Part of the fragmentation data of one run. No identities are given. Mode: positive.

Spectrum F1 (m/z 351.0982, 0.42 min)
mz 104.992 h 24
mz 112.895 h 29
mz 114.892 h 9
mz 170.943 h 2
mz 186.994 h 44
mz 250.983 h 2
mz 252.859 h 4
mz 253.011 h 5
mz 268.831 h 21
mz 268.997 h 58
mz 276.900 h 3
mz 292.878 h 4
mz 351.100 h 100

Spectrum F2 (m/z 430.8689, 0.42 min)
mz 136.939 h 85
mz 234.916 h 100
mz 332.893 h 68
mz 430.869 h 9

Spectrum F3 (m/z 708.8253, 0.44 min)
mz 112.895 h 4
mz 136.939 h 26
mz 176.873 h 4
mz 218.942 h 16
mz 234.916 h 66
mz 276.904 h 3
mz 292.877 h 10
mz 316.919 h 65
mz 332.894 h 62
mz 414.896 h 52
mz 430.871 h 11
mz 456.883 h 7
mz 512.872 h 93
mz 513.137 h 3
mz 528.846 h 17
mz 550.817 h 4
mz 610.849 h 100
mz 610.986 h 4
mz 708.827 h 62

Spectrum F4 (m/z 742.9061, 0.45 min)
mz 136.940 h 18
mz 202.968 h 4
mz 218.941 h 23
mz 234.916 h 11
mz 284.970 h 11
mz 292.875 h 12
mz 294.872 h 8
mz 300.945 h 59
mz 308.850 h 4
mz 316.919 h 46
mz 332.890 h 6
mz 382.947 h 12
mz 390.849 h 5
mz 392.907 h 5
mz 398.921 h 15
mz 448.979 h 5
mz 464.952 h 39
mz 480.924 h 44
mz 490.828 h 6
mz 496.892 h 13
mz 546.783 h 6
mz 546.955 h 14
mz 562.928 h 69
mz 578.903 h 45
mz 644.795 h 4
mz 644.932 h 28
mz 660.903 h 8
mz 742.910 h 100

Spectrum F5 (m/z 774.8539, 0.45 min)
mz 136.938 h 15
mz 176.872 h 4
mz 218.942 h 24
mz 234.916 h 21
mz 251.045 h 3
mz 300.945 h 22
mz 316.919 h 85
mz 324.905 h 3
mz 332.892 h 20
mz 340.879 h 4
mz 398.924 h 23
mz 414.897 h 27
mz 480.925 h 27
mz 496.900 h 64
mz 512.872 h 6
mz 578.741 h 3
mz 578.821 h 4
mz 578.901 h 45
mz 594.873 h 59
mz 595.098 h 4
mz 610.847 h 14
mz 676.798 h 3
mz 676.880 h 34
mz 676.914 h 3
mz 677.142 h 3
mz 692.854 h 3
mz 745.277 h 4
mz 774.854 h 100

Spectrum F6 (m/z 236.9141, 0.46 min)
mz 121.029 h 10
mz 136.940 h 43
mz 138.938 h 100
mz 149.060 h 6
mz 176.878 h 7
mz 219.138 h 11
mz 236.914 h 8

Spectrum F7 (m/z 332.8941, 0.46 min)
mz 136.940 h 100
mz 234.916 h 65
mz 332.894 h 10

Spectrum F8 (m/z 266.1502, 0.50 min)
mz 80.050 h 1
mz 121.029 h 21
mz 121.066 h 4
mz 129.058 h 6
mz 133.103 h 1
mz 147.079 h 1
mz 149.023 h 12
mz 149.061 h 20
mz 150.026 h 15
mz 176.081 h 1
mz 190.098 h 5
mz 202.085 h 6
mz 203.110 h 3
mz 220.131 h 2
mz 231.096 h 3
mz 231.157 h 2
mz 248.134 h 5
mz 249.109 h 7
mz 266.151 h 100

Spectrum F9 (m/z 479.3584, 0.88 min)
mz 88.114 h 22
mz 219.171 h 1
mz 276.870 h 1
mz 321.229 h 1
mz 363.172 h 1
mz 372.097 h 1
mz 374.243 h 1
mz 381.107 h 2
mz 391.198 h 1
mz 392.255 h 4
mz 397.254 h 1
mz 417.341 h 1
mz 419.204 h 4
mz 419.234 h 2
mz 419.366 h 1
mz 434.183 h 2
mz 461.330 h 1
mz 462.273 h 1
mz 477.735 h 1
mz 477.807 h 1
mz 477.827 h 2
mz 479.357 h 100

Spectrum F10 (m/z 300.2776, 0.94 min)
mz 55.056 h 2
mz 57.074 h 2
mz 58.067 h 33
mz 84.079 h 1
mz 123.118 h 2
mz 140.143 h 24
mz 179.103 h 2
mz 180.981 h 1
mz 205.158 h 1
mz 209.152 h 9
mz 223.134 h 1
mz 235.167 h 8
mz 247.246 h 1
mz 261.183 h 1
mz 263.733 h 5
mz 264.234 h 3
mz 265.215 h 4
mz 268.198 h 2
mz 275.197 h 4
mz 282.245 h 2
mz 283.171 h 2
mz 283.234 h 3
mz 300.278 h 100

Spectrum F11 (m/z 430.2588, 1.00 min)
mz 88.112 h 100
mz 311.294 h 5
mz 430.257 h 31

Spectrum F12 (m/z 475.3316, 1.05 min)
mz 88.115 h 3
mz 251.046 h 5
mz 256.962 h 2
mz 307.110 h 8
mz 317.115 h 7
mz 363.167 h 5
mz 363.176 h 2
mz 393.305 h 2
mz 414.960 h 2
mz 419.231 h 7
mz 419.258 h 4
mz 475.327 h 100

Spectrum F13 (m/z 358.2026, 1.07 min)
mz 91.056 h 8
mz 95.092 h 4
mz 98.973 h 5
mz 133.101 h 3
mz 149.024 h 13
mz 152.057 h 4
mz 177.131 h 5
mz 205.081 h 3
mz 214.951 h 5
mz 215.028 h 7
mz 229.045 h 4
mz 245.219 h 8
mz 256.964 h 100
mz 274.974 h 21
mz 281.244 h 5
mz 284.242 h 8
mz 285.240 h 15
mz 297.990 h 4
mz 298.175 h 4
mz 309.240 h 10
mz 313.141 h 25
mz 313.168 h 3
mz 340.282 h 5
mz 341.094 h 70
mz 341.229 h 6
mz 341.271 h 11
mz 341.283 h 11
mz 358.200 h 34

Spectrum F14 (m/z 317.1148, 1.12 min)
mz 71.084 h 2
mz 82.073 h 3
mz 86.097 h 1
mz 98.975 h 4
mz 113.073 h 3
mz 123.081 h 1
mz 149.053 h 1
mz 182.161 h 2
mz 214.958 h 1
mz 256.260 h 4
mz 256.961 h 19
mz 274.973 h 4
mz 274.992 h 2
mz 281.258 h 4
mz 282.249 h 4
mz 282.263 h 4
mz 299.209 h 3
mz 300.261 h 10
mz 317.113 h 100

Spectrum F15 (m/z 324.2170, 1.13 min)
mz 101.058 h 15
mz 109.099 h 9
mz 115.077 h 9
mz 149.022 h 100
mz 205.087 h 50
mz 263.982 h 9
mz 264.196 h 13
mz 279.164 h 95
mz 289.216 h 14
mz 306.208 h 10
mz 307.203 h 43

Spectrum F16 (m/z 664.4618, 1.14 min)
mz 57.072 h 1
mz 121.078 h 1
mz 133.084 h 1
mz 147.080 h 1
mz 165.089 h 1
mz 177.109 h 3
mz 184.069 h 2
mz 184.075 h 2
mz 277.211 h 1
mz 277.225 h 1
mz 321.234 h 2
mz 535.304 h 1
mz 535.340 h 2
mz 604.187 h 3
mz 647.434 h 17
mz 647.467 h 3
mz 647.665 h 2
mz 664.460 h 100

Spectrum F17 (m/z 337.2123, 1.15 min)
mz 55.055 h 3
mz 57.074 h 3
mz 59.062 h 81
mz 59.090 h 3
mz 88.117 h 3
mz 128.953 h 5
mz 137.094 h 4
mz 149.128 h 3
mz 157.079 h 4
mz 159.117 h 6
mz 161.130 h 3
mz 179.155 h 3
mz 216.947 h 37
mz 234.956 h 3
mz 249.185 h 4
mz 263.196 h 4
mz 279.189 h 4
mz 305.207 h 6
mz 320.301 h 3
mz 337.211 h 100

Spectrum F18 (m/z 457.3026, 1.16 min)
mz 59.062 h 21
mz 88.113 h 4
mz 102.128 h 3
mz 216.949 h 3
mz 254.896 h 2
mz 337.202 h 12
mz 355.222 h 5
mz 374.934 h 3
mz 374.967 h 4
mz 396.919 h 1
mz 396.931 h 4
mz 397.220 h 4
mz 399.247 h 5
mz 411.319 h 5
mz 439.318 h 11
mz 457.305 h 100

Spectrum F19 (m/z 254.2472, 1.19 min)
mz 86.061 h 34
mz 87.042 h 34
mz 163.077 h 23
mz 191.088 h 100
mz 224.239 h 81

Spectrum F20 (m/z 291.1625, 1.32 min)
mz 54.989 h 3
mz 56.966 h 1
mz 56.972 h 1
mz 71.952 h 1
mz 123.118 h 1
mz 151.096 h 7
mz 221.195 h 3
mz 235.170 h 3
mz 242.184 h 5
mz 243.254 h 4
mz 291.163 h 100

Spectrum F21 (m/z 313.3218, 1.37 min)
mz 91.054 h 85
mz 121.028 h 11
mz 142.157 h 5
mz 149.022 h 100
mz 149.059 h 13
mz 172.169 h 8
mz 205.085 h 22
mz 313.320 h 53

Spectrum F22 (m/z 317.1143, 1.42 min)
mz 98.977 h 11
mz 106.087 h 13
mz 129.053 h 4
mz 167.117 h 5
mz 255.229 h 2
mz 256.962 h 65
mz 274.974 h 19
mz 300.210 h 2
mz 317.115 h 100

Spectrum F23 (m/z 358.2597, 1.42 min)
mz 98.976 h 5
mz 115.039 h 8
mz 137.127 h 3
mz 149.019 h 4
mz 152.063 h 6
mz 154.940 h 4
mz 165.056 h 4
mz 193.122 h 15
mz 214.954 h 6
mz 221.114 h 14
mz 229.040 h 11
mz 251.045 h 5
mz 253.148 h 15
mz 256.966 h 97
mz 259.171 h 4
mz 267.233 h 4
mz 274.974 h 42
mz 281.169 h 11
mz 281.210 h 17
mz 291.231 h 5
mz 309.206 h 69
mz 309.244 h 19
mz 317.204 h 4
mz 323.253 h 13
mz 323.296 h 8
mz 341.093 h 100
mz 341.267 h 19
mz 358.262 h 8

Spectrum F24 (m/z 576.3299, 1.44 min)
mz 88.112 h 68
mz 113.063 h 3
mz 146.981 h 5
mz 280.259 h 4
mz 313.273 h 28
mz 455.178 h 7
mz 459.246 h 35
mz 479.187 h 5
mz 479.403 h 17
mz 496.418 h 3
mz 496.427 h 11
mz 499.326 h 3
mz 502.352 h 3
mz 516.236 h 21
mz 518.322 h 77
mz 576.333 h 100

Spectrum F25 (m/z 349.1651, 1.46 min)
mz 89.061 h 3
mz 267.162 h 100
mz 285.173 h 36
mz 286.893 h 9
mz 303.184 h 5
mz 308.187 h 5
mz 313.330 h 5
mz 314.927 h 9
mz 326.199 h 4
mz 331.952 h 5

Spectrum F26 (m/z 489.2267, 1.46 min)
mz 105.070 h 41
mz 119.049 h 13
mz 145.096 h 1
mz 163.076 h 1
mz 249.112 h 6
mz 293.102 h 2
mz 359.134 h 3
mz 369.167 h 12
mz 383.147 h 6
mz 392.343 h 4
mz 409.385 h 3
mz 429.140 h 1
mz 429.207 h 2
mz 429.262 h 2
mz 431.167 h 2
mz 489.227 h 100

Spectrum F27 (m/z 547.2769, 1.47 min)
mz 59.062 h 16
mz 89.060 h 4
mz 119.085 h 8
mz 121.062 h 3
mz 133.085 h 5
mz 165.090 h 3
mz 177.113 h 3
mz 184.072 h 26
mz 185.076 h 8
mz 210.118 h 2
mz 248.208 h 3
mz 291.230 h 3
mz 292.236 h 4
mz 336.258 h 3
mz 383.134 h 2
mz 401.150 h 2
mz 403.233 h 9
mz 404.235 h 8
mz 406.186 h 2
mz 443.160 h 2
mz 486.213 h 7
mz 487.200 h 3
mz 529.342 h 6
mz 530.375 h 54
mz 547.279 h 100

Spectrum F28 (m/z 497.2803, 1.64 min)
mz 104.107 h 21
mz 105.110 h 6
mz 124.997 h 5
mz 184.072 h 100
mz 185.076 h 28
mz 314.278 h 5
mz 441.216 h 6
mz 479.332 h 32
mz 495.748 h 4
mz 497.280 h 76

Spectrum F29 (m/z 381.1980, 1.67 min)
mz 102.130 h 10
mz 103.132 h 4
mz 260.956 h 3
mz 293.205 h 3
mz 299.195 h 100
mz 317.244 h 5
mz 363.304 h 4
mz 381.197 h 68

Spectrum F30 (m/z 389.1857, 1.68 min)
mz 129.052 h 3
mz 130.059 h 8
mz 149.021 h 24
mz 308.227 h 15
mz 312.237 h 5
mz 313.163 h 3
mz 331.222 h 19
mz 340.250 h 22
mz 354.271 h 10
mz 372.326 h 19
mz 389.185 h 100

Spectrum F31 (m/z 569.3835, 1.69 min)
mz 104.108 h 1
mz 146.981 h 3
mz 364.302 h 1
mz 386.271 h 3
mz 487.223 h 1
mz 509.257 h 2
mz 509.277 h 1
mz 510.269 h 16
mz 569.383 h 100

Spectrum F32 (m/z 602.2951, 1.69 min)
mz 146.982 h 8
mz 291.160 h 5
mz 339.286 h 14
mz 439.343 h 5
mz 481.205 h 12
mz 485.264 h 49
mz 520.271 h 5
mz 542.260 h 9
mz 544.337 h 100
mz 567.391 h 9
mz 602.295 h 99

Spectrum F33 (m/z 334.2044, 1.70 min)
mz 219.175 h 8
mz 242.274 h 3
mz 293.178 h 100
mz 311.189 h 33
mz 325.205 h 3
mz 329.204 h 4

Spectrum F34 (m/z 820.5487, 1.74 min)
mz 463.219 h 8
mz 485.264 h 8
mz 544.338 h 65
mz 657.190 h 2
mz 738.385 h 3
mz 776.369 h 3
mz 820.542 h 100

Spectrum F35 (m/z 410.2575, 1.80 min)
mz 102.986 h 39
mz 120.996 h 9
mz 132.137 h 5
mz 135.010 h 64
mz 149.024 h 9
mz 193.016 h 38
mz 207.030 h 55
mz 225.040 h 53
mz 262.980 h 4
mz 289.181 h 16
mz 350.245 h 18
mz 361.207 h 9
mz 392.239 h 19
mz 392.320 h 9
mz 393.231 h 100
mz 393.327 h 42

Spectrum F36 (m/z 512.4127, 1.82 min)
mz 125.000 h 3
mz 184.072 h 100
mz 185.075 h 45
mz 186.076 h 29
mz 327.201 h 7
mz 494.350 h 7
mz 495.390 h 7
mz 512.414 h 27

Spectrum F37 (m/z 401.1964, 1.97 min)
mz 88.111 h 2
mz 319.194 h 25
mz 337.204 h 8
mz 341.097 h 10
mz 341.187 h 2
mz 359.195 h 2
mz 383.334 h 5
mz 401.197 h 100

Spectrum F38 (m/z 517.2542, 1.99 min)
mz 86.096 h 4
mz 104.105 h 11
mz 105.073 h 5
mz 119.086 h 20
mz 131.007 h 4
mz 161.018 h 13
mz 327.295 h 9
mz 328.291 h 7
mz 333.294 h 4
mz 334.304 h 6
mz 413.269 h 9
mz 414.270 h 5
mz 457.288 h 17
mz 458.293 h 100
mz 517.258 h 43

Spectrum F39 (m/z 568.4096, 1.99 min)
mz 184.073 h 17
mz 492.342 h 9
mz 510.355 h 100
mz 568.407 h 10

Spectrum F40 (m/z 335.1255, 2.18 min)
mz 149.022 h 3
mz 335.126 h 100

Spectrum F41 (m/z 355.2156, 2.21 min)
mz 295.194 h 100
mz 313.204 h 39
mz 331.215 h 5
mz 355.216 h 10

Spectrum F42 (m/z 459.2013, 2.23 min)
mz 104.993 h 4
mz 279.216 h 25
mz 295.193 h 1
mz 296.198 h 1
mz 297.226 h 8
mz 298.195 h 4
mz 301.142 h 7
mz 301.211 h 22
mz 315.203 h 1
mz 315.237 h 3
mz 316.186 h 2
mz 333.250 h 1
mz 339.236 h 7
mz 339.274 h 7
mz 357.251 h 5
mz 357.286 h 3
mz 358.218 h 2
mz 375.259 h 3
mz 375.298 h 1
mz 377.197 h 4
mz 399.240 h 2
mz 399.293 h 8
mz 399.331 h 4
mz 417.184 h 1
mz 417.308 h 5
mz 417.339 h 1
mz 441.296 h 1
mz 459.200 h 100

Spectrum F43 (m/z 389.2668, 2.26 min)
mz 55.058 h 3
mz 69.072 h 12
mz 149.022 h 57
mz 167.034 h 9
mz 279.154 h 23
mz 329.234 h 23
mz 329.255 h 4
mz 347.245 h 7
mz 348.249 h 50
mz 372.316 h 6
mz 389.263 h 100

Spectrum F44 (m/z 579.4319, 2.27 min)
mz 301.141 h 68
mz 301.211 h 76
mz 519.311 h 4
mz 519.338 h 2
mz 577.579 h 3
mz 579.432 h 100

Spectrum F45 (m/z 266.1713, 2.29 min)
mz 121.040 h 3
mz 149.022 h 68
mz 150.025 h 57
mz 206.092 h 8
mz 224.099 h 6
mz 249.183 h 6
mz 266.172 h 100

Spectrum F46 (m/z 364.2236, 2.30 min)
mz 115.053 h 5
mz 135.119 h 6
mz 143.027 h 6
mz 151.097 h 27
mz 252.044 h 23
mz 286.221 h 8
mz 304.237 h 25
mz 304.262 h 100
mz 329.249 h 9
mz 347.236 h 18
mz 347.254 h 18
mz 347.310 h 95
mz 364.225 h 96

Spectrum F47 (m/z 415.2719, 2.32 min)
mz 119.083 h 9
mz 295.193 h 100
mz 313.205 h 38
mz 331.213 h 4
mz 355.113 h 3
mz 355.212 h 15
mz 355.250 h 8
mz 373.228 h 3
mz 415.274 h 33

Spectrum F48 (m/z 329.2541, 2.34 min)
mz 60.051 h 4
mz 71.088 h 5
mz 83.088 h 4
mz 98.984 h 100
mz 149.131 h 7
mz 163.150 h 8
mz 174.990 h 28
mz 176.988 h 23
mz 203.160 h 4
mz 237.220 h 15
mz 251.001 h 7
mz 252.997 h 25
mz 255.119 h 12
mz 268.271 h 12
mz 311.313 h 13

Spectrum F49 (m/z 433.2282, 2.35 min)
mz 351.227 h 100
mz 415.330 h 4
mz 433.230 h 36

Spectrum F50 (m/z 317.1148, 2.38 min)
mz 60.046 h 7
mz 60.059 h 4
mz 98.976 h 5
mz 121.102 h 9
mz 246.225 h 3
mz 256.963 h 12
mz 269.305 h 16
mz 276.087 h 5
mz 281.302 h 21
mz 282.250 h 3
mz 299.313 h 67
mz 317.113 h 100

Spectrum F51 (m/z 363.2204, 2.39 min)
mz 251.041 h 4
mz 303.230 h 3
mz 321.211 h 12
mz 322.213 h 100
mz 339.221 h 7
mz 340.224 h 30

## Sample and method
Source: Homo sapiens
Medium: delipidated serum DMEM
Material: cells
Method: QTOF positive mode
Time: 24 h
Treatment: oleic acid
Genotype: GCKR P446L variant overexpression
Strain: Huh7 Lok cell line
Dose: 200 uM
Dataset: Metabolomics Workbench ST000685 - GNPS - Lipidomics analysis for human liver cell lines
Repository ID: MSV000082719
